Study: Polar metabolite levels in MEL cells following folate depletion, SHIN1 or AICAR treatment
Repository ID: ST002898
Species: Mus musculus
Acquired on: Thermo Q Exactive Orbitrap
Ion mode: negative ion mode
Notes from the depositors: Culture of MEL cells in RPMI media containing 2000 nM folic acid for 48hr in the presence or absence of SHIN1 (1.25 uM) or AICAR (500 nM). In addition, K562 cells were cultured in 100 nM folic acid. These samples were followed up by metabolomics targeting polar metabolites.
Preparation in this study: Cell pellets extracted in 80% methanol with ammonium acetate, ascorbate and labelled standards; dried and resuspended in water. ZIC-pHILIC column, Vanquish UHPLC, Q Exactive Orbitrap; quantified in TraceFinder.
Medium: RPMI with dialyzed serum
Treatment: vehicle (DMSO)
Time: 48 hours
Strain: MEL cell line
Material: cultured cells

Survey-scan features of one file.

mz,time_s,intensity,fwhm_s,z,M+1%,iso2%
705.715,1091,1.3e5,7,-,-,-
358.857,1091,1.2e5,9,-,-,-
425.330,1091,1.1e5,6,-,-,-
286.896,1091,1.0e5,11,-,-,-
758.699,1091,9.4e4,7,-,-,-
831.676,1091,9.0e4,7,-,-,-
768.685,1091,7.3e4,7,-,-,-
994.588,1091,6.7e4,6,-,-,-
554.754,1092,7.6e5,10,-,-,-
594.746,1092,4.1e5,10,-,-,-
440.802,1092,3.2e5,9,1,41,-
379.833,1092,2.5e5,9,-,-,-
888.624,1092,2.3e5,7,-,-,-
532.771,1092,2.1e5,10,-,-,-
782.659,1092,2.1e5,7,1,18,-
493.784,1092,1.6e5,7,-,-,-
158.950,1092,1.5e5,17,-,-,-
344.862,1092,1.5e5,12,-,-,-
300.872,1092,1.5e5,16,-,-,-
399.830,1092,1.4e5,9,-,-,-
161.957,1092,1.4e5,17,-,-,-
627.733,1092,1.2e5,9,1,53,-
380.832,1092,1.1e5,7,-,-,-
688.703,1092,9.2e4,7,-,-,-
716.686,1092,8.7e4,9,-,-,-
306.867,1092,7.7e4,12,-,-,-
118.957,1094,8.1e5,9,-,-,-
676.695,1094,3.3e5,9,1,16,26
610.722,1094,2.5e5,9,-,-,-
490.779,1094,2.2e5,10,-,-,-
556.752,1094,1.7e5,11,-,-,-
572.726,1094,1.7e5,9,-,-,-
426.808,1094,1.3e5,12,-,-,-
798.633,1094,1.2e5,9,-,-,-
501.771,1094,1.2e5,6,1,23,-
904.597,1094,1.1e5,9,-,-,-
920.571,1094,1.1e5,6,-,-,-
607.736,1094,1.1e5,7,-,-,-
410.834,1094,9.6e4,13,-,-,-
668.705,1094,9.5e4,6,-,-,-
737.663,1094,9.3e4,4,-,-,-
282.902,1094,8.8e4,16,-,-,-
244.931,1094,7.1e4,17,-,-,-
612.720,1094,6.8e4,9,-,-,-
388.852,1094,6.8e4,12,-,-,-
407.816,1094,6.5e4,9,-,-,-
433.317,1094,6.5e4,6,-,-,-
654.710,1094,6.4e4,10,-,-,-
570.728,1095,4.7e5,10,-,-,-
304.869,1095,3.8e5,16,-,-,-
548.745,1095,1.9e5,10,-,-,-
387.820,1095,1.1e5,10,1,40,-
509.758,1095,8.5e4,9,-,-,-
404.840,1095,5.8e4,14,-,-,-
504.755,1096,5.2e5,12,-,-,-
194.908,1096,3.1e5,17,-,-,-
692.668,1096,1.7e5,9,1,18,36
404.826,1096,1.3e5,15,-,-,-
626.696,1096,1.3e5,12,-,-,-
456.776,1096,1.2e5,7,-,-,-
360.836,1096,1.2e5,14,-,-,-
814.606,1096,1.0e5,9,-,-,-
238.889,1096,7.5e4,20,-,-,-
670.685,1096,7.5e4,7,-,-,-
316.846,1096,6.8e4,12,-,-,-
457.775,1096,6.5e4,9,-,-,-
262.903,1096,6.0e4,20,-,-,-
520.729,1098,3.1e5,12,-,-,-
586.702,1098,2.9e5,12,-,-,-
442.782,1098,1.8e5,15,-,-,-
564.720,1098,1.7e5,12,-,-,-
238.897,1098,1.6e5,16,-,-,-
506.753,1098,1.6e5,12,-,-,-
202.940,1098,1.2e5,16,-,-,-
708.642,1098,1.2e5,10,1,30,54
588.700,1098,1.0e5,12,-,-,-
116.955,1098,1.0e5,10,-,-,-
116.928,1098,9.7e4,6,-,-,-
642.669,1098,9.0e4,9,-,-,-
830.581,1098,7.5e4,10,-,-,-
566.719,1098,6.7e4,12,-,-,-
280.849,1098,6.2e4,16,-,-,-
639.683,1098,5.8e4,6,-,-,-
480.737,1099,7.3e5,13,1,6,33
320.843,1099,6.6e5,16,-,-,-
602.675,1099,2.0e5,12,-,-,-
522.727,1099,1.2e5,12,-,-,-
282.887,1099,1.1e5,15,-,-,-
604.673,1099,8.9e4,12,-,-,-
686.660,1099,7.4e4,9,-,-,-
82.975,1099,7.1e4,7,-,-,-
224.883,1099,5.9e4,15,-,-,-
536.703,1101,1.7e5,13,-,-,-
116.956,1101,9.0e4,10,-,-,-
177.931,1101,8.8e4,18,-,-,-
216.931,1101,8.4e4,23,-,-,-
582.692,1101,7.4e4,12,-,-,-
298.876,1101,7.1e4,13,-,-,-
422.797,1101,6.5e4,15,-,-,-
846.555,1101,6.1e4,9,-,-,-
580.694,1102,1.6e5,13,-,-,-
322.841,1102,1.6e5,16,-,-,-
618.651,1102,1.4e5,15,-,-,-
116.955,1102,1.3e5,12,-,-,-
90.971,1102,1.1e5,14,-,-,-
724.615,1102,8.1e4,10,1,43,59
376.810,1102,7.9e4,12,-,-,-
444.779,1102,6.7e4,13,-,-,-
414.765,1104,6.3e5,15,1,4,37
74.968,1104,3.3e5,15,-,-,-
172.926,1104,3.2e5,22,-,-,-
458.756,1104,2.4e5,13,-,-,-
420.800,1104,2.4e5,15,-,-,-
596.667,1104,1.2e5,15,-,-,-
460.753,1104,9.0e4,10,-,-,-
117.955,1104,8.4e4,32,-,-,-
121.029,1104,8.0e4,108,-,-,-
538.701,1104,7.4e4,10,-,-,-
620.649,1104,7.2e4,13,-,-,-
520.754,1104,6.7e4,13,-,-,-
702.634,1104,6.7e4,10,-,-,-
216.915,1105,7.2e5,19,-,-,-
374.773,1105,6.9e5,15,1,4,30
496.711,1105,4.5e5,15,1,5,37
260.905,1105,2.5e5,18,-,-,-
436.773,1105,2.5e5,15,-,-,-
298.861,1105,2.3e5,18,-,-,-
99.009,1105,1.9e5,49,-,-,-
254.871,1105,1.8e5,16,-,-,-
512.684,1105,1.7e5,13,-,-,-
172.917,1105,1.5e5,30,-,-,-
240.857,1105,1.3e5,15,-,-,-
218.914,1105,9.5e4,21,-,-,-
141.973,1105,8.2e4,26,-,-,-
514.683,1105,7.6e4,13,-,-,-
552.676,1105,7.6e4,18,-,-,-
232.905,1105,7.5e4,21,-,-,-
634.624,1105,7.3e4,15,-,-,-
476.727,1105,6.9e4,13,-,-,-
98.949,1105,6.5e4,23,-,-,-
598.666,1105,6.4e4,12,-,-,-
430.739,1107,2.2e5,15,-,-,-
474.729,1107,1.2e5,15,-,-,-
432.737,1107,1.0e5,16,-,-,-
438.771,1107,9.7e4,13,-,-,-
156.939,1107,8.1e4,30,-,-,-
224.165,1107,6.6e4,27,-,-,-
314.850,1108,6.2e4,13,-,-,-
116.955,1110,7.6e4,15,-,-,-
254.862,1111,8.0e4,25,-,-,-
120.972,1117,2.5e5,98,-,-,-
173.009,1119,3.0e5,74,-,-,-
96.977,1120,1.0e5,9,-,-,-
164.056,1125,6.5e4,45,-,-,-
122.967,1128,3.7e5,19,-,-,-
244.905,1128,3.6e5,24,1,3,2
144.975,1128,2.6e5,17,-,-,-
448.789,1128,1.1e5,12,1,7,15
366.844,1129,1.3e5,15,-,-,-
432.815,1129,1.2e5,14,-,-,-
94.993,1132,5.4e5,46,-,-,-
75.009,1132,2.2e5,27,-,-,-
120.972,1134,1.8e5,9,-,-,-
116.928,1137,2.6e5,16,-,-,-
310.877,1137,1.7e5,30,-,-,-
350.870,1137,1.3e5,30,-,-,-
416.841,1137,1.0e5,24,-,-,-
400.868,1137,5.8e4,43,-,-,-
334.896,1141,9.8e4,55,-,-,-
294.903,1141,7.5e4,70,-,-,-
146.966,1143,2.4e5,63,-,-,-
99.009,1143,1.6e5,27,-,-,-
129.019,1146,6.3e4,80,-,-,-
120.972,1149,1.7e5,15,-,-,-
89.024,1155,2.1e5,22,-,-,-
90.971,1155,1.9e5,55,-,-,-
75.009,1155,1.9e5,19,-,-,-
128.035,1156,1.8e5,25,-,-,-
117.019,1156,1.4e5,27,-,-,-
96.977,1159,8.4e4,7,-,-,-
96.977,1168,8.4e4,7,-,-,-
96.977,1175,8.3e4,9,-,-,-
89.024,1180,2.1e5,30,-,-,-
128.035,1181,1.8e5,15,-,-,-
99.009,1186,1.5e5,52,-,-,-
154.947,1187,1.5e5,127,-,-,-
116.928,1190,2.6e5,27,-,-,-
100.985,1198,4.7e5,13,-,-,-
120.972,1198,2.1e5,15,-,-,-
89.024,1199,2.2e5,13,1,5,-
75.009,1201,1.9e5,49,-,-,-
96.977,1201,7.9e4,7,-,-,-
120.972,1204,1.9e5,6,-,-,-
90.971,1210,2.0e5,40,-,-,-
96.977,1210,8.7e4,10,-,-,-
120.972,1211,2.3e5,15,-,-,-
128.035,1211,1.9e5,15,-,-,-
94.993,1213,7.2e5,81,-,-,-
120.972,1226,2.3e5,8,-,-,-
90.971,1226,2.0e5,17,-,-,-
128.035,1228,1.9e5,8,-,-,-
90.971,1232,2.0e5,9,-,-,-
75.009,1235,2.0e5,21,-,-,-
128.035,1244,1.9e5,14,-,-,-
128.035,1249,1.9e5,8,-,-,-
